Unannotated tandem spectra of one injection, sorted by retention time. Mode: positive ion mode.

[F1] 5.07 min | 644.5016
133.0879 4
227.1245 7
371.2421 6
439.3722 6
459.2829 15
483.3599 8
483.3825 3
609.4733 15
627.4235 3
644.4967 100

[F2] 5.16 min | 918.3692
393.1536 1
503.1855 5
783.2686 3
823.2889 1
831.4317 1
901.3412 100
918.3731 16

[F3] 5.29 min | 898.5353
693.4631 1
699.5327 1
715.4661 13
723.5413 1
811.5378 1
839.4617 13
898.5337 100

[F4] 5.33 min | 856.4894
184.0699 2
207.9989 1
671.4878 2
673.5113 1
693.4713 2
715.4666 20
797.5145 2
798.5663 2
813.4481 9
856.4915 100

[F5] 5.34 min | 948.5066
223.9713 1
503.1770 2
532.2078 1
533.2338 55
861.4745 21
888.4899 1
932.5146 1
945.4353 1
948.5056 100

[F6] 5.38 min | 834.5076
184.0739 4
341.3043 1
649.5175 66
693.4857 36
791.4448 2
834.5144 100

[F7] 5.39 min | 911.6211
725.5483 11
726.5518 100
853.5580 4

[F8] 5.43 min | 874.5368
613.5225 2
614.5229 9
646.4904 1
689.6462 3
691.4711 11
787.4661 1
787.4998 2
811.7087 1
815.4583 12
874.5351 100

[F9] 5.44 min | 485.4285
59.0627 21
88.1127 3
102.1273 1
465.4440 4
467.3414 6
467.4497 16
468.3229 4
485.4290 100

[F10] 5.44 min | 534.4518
88.1137 95
123.1192 3
143.1219 3
144.1224 6
362.1390 3
395.3619 4
460.4160 3
461.4040 6
461.4232 6
534.4528 100

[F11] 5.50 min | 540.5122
59.0618 16
59.0673 4
264.2678 10
367.2110 6
523.4024 14
540.5048 100

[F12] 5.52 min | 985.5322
627.1687 1
695.4875 1
717.4771 10
841.4822 11
900.5509 57
925.5056 1
941.5236 1
985.5254 100

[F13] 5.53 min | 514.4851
88.1145 78
115.0534 2
199.0932 4
328.1817 3
329.2045 3
413.2769 10
497.3061 17
514.4844 100

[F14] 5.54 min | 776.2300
184.0727 47
281.0506 45
355.0690 84
371.1023 100
429.0833 40
445.1183 81
503.1130 35
593.4424 40
717.4560 94
741.2047 40

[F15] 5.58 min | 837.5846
385.2743 1
386.2784 1
652.5369 2
694.2842 1
695.5035 12
696.5053 100
834.8532 1

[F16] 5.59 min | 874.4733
184.0734 4
367.1940 6
503.1821 24
503.2139 3
689.6473 24
696.5136 12
699.5613 2
787.4484 2
852.5693 3
874.4731 100

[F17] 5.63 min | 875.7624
184.0734 70
503.1934 41
504.2062 54
546.2274 20
690.6480 100
788.4620 46
854.5578 53
854.5804 56
855.5490 25
855.5833 95

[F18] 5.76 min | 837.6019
341.3047 2
342.3084 2
385.2730 2
386.2766 2
650.4559 2
651.5328 24
652.5350 100
695.5017 9
696.5034 76
834.8602 2

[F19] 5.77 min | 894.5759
184.0719 2
651.5331 3
652.5200 2
695.5024 43
807.5668 3
834.4814 3
834.5994 2
836.5226 46
876.5605 1
894.5722 100

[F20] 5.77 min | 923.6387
88.1124 2
532.4876 6
533.5015 36
651.5342 27
693.2988 1
695.4988 50
696.5109 4
836.5239 100
865.5601 3
923.6368 85

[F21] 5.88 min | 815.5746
341.3057 3
342.3072 6
343.3114 4
627.5349 5
628.5361 37
629.5381 29
630.5434 100
673.5171 3
674.5189 43
757.5612 3

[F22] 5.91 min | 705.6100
86.0972 1
124.9999 3
184.0735 100
185.0762 35
186.0779 16
687.5717 5
703.3361 3

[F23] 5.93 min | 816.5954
341.3055 6
627.5338 100
629.5333 1
631.5477 2
647.4993 1
674.5211 1
675.5189 16
799.5450 11

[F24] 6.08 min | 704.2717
125.0017 2
184.0746 100
185.0765 14
686.5452 1
686.5769 3
702.3287 2

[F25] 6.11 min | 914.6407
184.0736 9
674.5234 2
728.5327 2
729.5833 53
815.5441 7
854.4757 2
856.5806 100
869.3611 2
869.3977 3
906.6078 5

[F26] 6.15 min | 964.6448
184.0730 7
724.5369 4
779.5700 5
779.6041 12
806.5701 10
833.5738 2
864.5529 2
865.5572 9
904.5225 14
906.5991 100

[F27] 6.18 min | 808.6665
86.0981 3
125.0002 8
184.0729 100
185.0756 54
186.0773 28
805.9958 16

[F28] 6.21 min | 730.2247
125.0006 2
184.0731 100
185.0763 13
712.5858 3
728.2590 2

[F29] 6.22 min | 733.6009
86.0978 2
125.0001 6
184.0732 100
185.0762 33
731.2151 7

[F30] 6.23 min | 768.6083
327.2889 2
579.5325 100
625.5092 4
626.5118 3
627.5150 10
751.5461 8

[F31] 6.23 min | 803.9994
184.0729 91
579.5336 46
621.4879 29
745.4727 18
758.5596 27
759.4520 22
782.5640 98
783.5696 100
783.5967 28
784.5661 52

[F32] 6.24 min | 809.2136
124.9994 4
184.0732 100
185.0759 30
186.0783 13
806.0011 2
806.9915 3

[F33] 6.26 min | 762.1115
184.0732 100
185.0767 17
186.0797 11
577.5098 7
577.5373 5
621.4788 4
623.5076 7
624.5017 4
625.5109 5
760.1500 4

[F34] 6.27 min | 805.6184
184.0732 34
600.5060 7
621.4861 16
622.4874 100
651.5326 7
718.5954 16
745.4734 11
746.4789 99
769.4796 6
782.5655 25

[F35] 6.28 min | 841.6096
184.0731 2
655.5650 5
656.5701 44
699.5339 9
700.5377 100
782.5733 1
783.5732 12
832.5841 1

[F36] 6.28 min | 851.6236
184.0724 2
623.5025 96
624.5051 3
652.5457 2
666.5553 5
700.5419 2
764.5217 100
793.5596 2
806.5668 2
851.6235 65

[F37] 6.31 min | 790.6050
265.2527 2
339.2898 4
354.2791 3
385.2742 2
605.5499 14
647.4490 2
649.5171 100
651.1902 2
732.5528 3
788.0147 2

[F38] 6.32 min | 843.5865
184.0732 3
656.5729 8
657.5740 7
658.5767 27
700.5396 16
701.5424 18
702.5441 100
784.5796 3
785.5806 21
832.5779 3

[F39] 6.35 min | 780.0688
184.0741 72
575.5038 19
597.4895 45
624.5074 10
638.5275 10
639.5254 6
721.4766 73
758.5620 100
759.5715 90
760.5787 53

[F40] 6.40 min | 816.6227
184.0733 13
389.3050 2
631.5620 6
675.5344 100
758.5700 92
807.5708 1
808.5852 2

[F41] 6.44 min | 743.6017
184.0734 10
560.4771 2
600.5043 2
601.5170 8
602.5209 100
628.5361 13
684.4603 2
726.5112 3

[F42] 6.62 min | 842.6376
184.0735 7
657.5728 11
701.5476 100
784.5804 72

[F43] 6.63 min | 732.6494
86.0981 2
125.0002 5
184.0732 100
185.0761 28
714.5972 8
730.2673 5

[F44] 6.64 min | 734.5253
86.0978 5
125.0000 13
184.0728 100
184.8585 9
184.9650 6
185.0655 9
185.1684 7
478.3278 7
496.3388 10
732.2267 21

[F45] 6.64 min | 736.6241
86.0978 2
125.0002 6
184.0730 100
185.0759 54
186.0776 29
497.3433 2
498.3443 2
734.2225 10

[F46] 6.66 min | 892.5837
184.0738 3
354.2772 1
550.5572 1
568.5677 2
707.5989 1
734.5618 2
751.5624 74
832.5399 8
834.5981 40
892.5801 100

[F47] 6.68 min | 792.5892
184.0729 8
341.3037 2
354.2784 1
651.5311 100
734.5668 24
790.0258 1

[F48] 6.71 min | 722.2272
170.0614 5
184.0719 97
186.0835 5
552.5086 41
579.5072 34
581.5269 100
607.5759 26

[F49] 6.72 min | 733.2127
86.0976 2
124.9998 3
184.0729 100
185.0762 15
186.0783 4
730.2673 1

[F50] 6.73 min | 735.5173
86.0980 4
125.0000 10
184.0730 100
184.8567 3
184.9614 5
185.0754 40
479.3321 3
496.3385 3
497.3432 5
733.2249 15

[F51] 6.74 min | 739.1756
86.0982 6
125.0032 9
184.0739 100
185.0755 58
186.0771 80
187.0817 15
584.5080 18
584.5399 5
598.5056 8
700.5354 7

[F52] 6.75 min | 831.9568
184.0706 70
367.1828 4
484.3770 21
638.4625 6
698.4590 12
810.6035 100
811.5853 79
811.6070 33
812.6281 53

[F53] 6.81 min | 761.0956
86.0982 3
125.0003 6
166.0627 1
184.0733 100
185.0754 2
496.3381 2
758.1580 3

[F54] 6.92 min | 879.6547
184.0731 14
185.0758 2
651.5342 89
652.5447 2
792.5518 100
821.5940 2
834.5908 2
879.6512 44

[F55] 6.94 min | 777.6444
184.0731 48
364.2611 17
365.2649 10
385.2734 20
386.2750 26
392.2913 14
413.3056 24
414.3084 34
636.5430 42
777.6375 100

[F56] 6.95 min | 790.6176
164.0081 3
184.0733 12
185.0760 4
186.0770 5
605.5488 20
627.5360 5
649.5164 46
667.5208 1
747.4941 20
790.6083 100

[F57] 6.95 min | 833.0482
184.0730 37
627.5270 9
649.5148 100
649.5759 6
650.5294 8
773.5090 84
774.5101 10
811.6014 20
812.6117 13
833.0562 26

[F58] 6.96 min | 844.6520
184.0726 13
659.5969 8
703.5663 3
761.5906 5
786.6005 100
835.5943 2
836.6202 2
844.6429 36

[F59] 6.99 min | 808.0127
184.0729 100
185.0788 13
652.5414 39
666.5502 22
761.5885 9
762.5972 13
786.5937 44
786.6198 18
787.5993 78
788.5999 38

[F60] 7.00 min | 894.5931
184.0732 9
652.5397 2
709.6097 2
753.5797 36
793.5569 1
810.6008 5
811.6069 10
833.9581 1
835.6008 6
836.6078 100

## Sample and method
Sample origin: Mus musculus
Material: retina
Genotype: db/db
Enos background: +/+
Health: diabetic
Dataset: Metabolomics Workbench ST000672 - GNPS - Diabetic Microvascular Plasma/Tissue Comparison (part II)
